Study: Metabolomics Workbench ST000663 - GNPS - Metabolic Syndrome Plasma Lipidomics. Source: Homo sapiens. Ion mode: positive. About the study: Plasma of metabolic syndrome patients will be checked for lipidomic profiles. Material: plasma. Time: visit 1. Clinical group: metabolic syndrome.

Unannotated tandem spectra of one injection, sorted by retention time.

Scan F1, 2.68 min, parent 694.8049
DOMINANT (>70%): 579.534, 637.300
MAJOR (30-70%): 184.073, 581.239, 676.421, 694.809
MINOR (10-30%): 634.445, 656.288, 665.287, 676.399, 676.461, 686.294
TRACE (<10%): 185.075, 506.340, 511.392, 553.432, 634.404, 635.399, 677.426, 686.273

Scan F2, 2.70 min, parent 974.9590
DOMINANT (>70%): 637.300
MAJOR (30-70%): 638.305, 639.310, 659.284, 974.960
MINOR (10-30%): 581.238, 640.310, 654.326, 655.331, 656.330
TRACE (<10%): 582.245, 583.246, 657.339

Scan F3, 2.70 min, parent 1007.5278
DOMINANT (>70%): 637.302, 724.408
MINOR (10-30%): 581.239, 654.328, 947.510, 1007.525

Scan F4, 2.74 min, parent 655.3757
DOMINANT (>70%): 638.306
MAJOR (30-70%): 582.245
MINOR (10-30%): 526.183, 581.242, 637.304
TRACE (<10%): 525.180

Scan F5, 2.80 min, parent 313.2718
DOMINANT (>70%): 91.056, 149.023, 313.269
MINOR (10-30%): 205.085
TRACE (<10%): 57.072, 81.068, 121.029, 239.067, 277.181, 295.194, 295.228, 296.195

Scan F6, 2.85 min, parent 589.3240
DOMINANT (>70%): 589.322
MINOR (10-30%): 59.063, 572.268

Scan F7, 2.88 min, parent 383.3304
DOMINANT (>70%): 383.328
TRACE (<10%): 81.072, 95.092, 107.050, 174.924, 190.989, 322.994, 341.188, 365.319

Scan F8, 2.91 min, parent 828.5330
DOMINANT (>70%): 828.530
MINOR (10-30%): 184.073, 810.522
TRACE (<10%): 645.465, 645.503, 768.377, 768.468, 769.445, 792.507

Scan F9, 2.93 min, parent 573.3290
DOMINANT (>70%): 451.156, 512.914
MINOR (10-30%): 59.063

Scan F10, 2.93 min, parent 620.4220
DOMINANT (>70%): 184.069, 339.250, 433.141
MAJOR (30-70%): 340.256, 478.349
MINOR (10-30%): 478.215

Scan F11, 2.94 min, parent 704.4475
DOMINANT (>70%): 704.440
MINOR (10-30%): 184.073, 521.375, 585.315, 645.371
TRACE (<10%): 181.085, 461.320, 461.351, 469.264, 506.366, 546.076, 644.316, 644.341, 644.380, 702.175

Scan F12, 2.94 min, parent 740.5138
DOMINANT (>70%): 622.403
MINOR (10-30%): 184.071, 680.434
TRACE (<10%): 557.447, 662.422
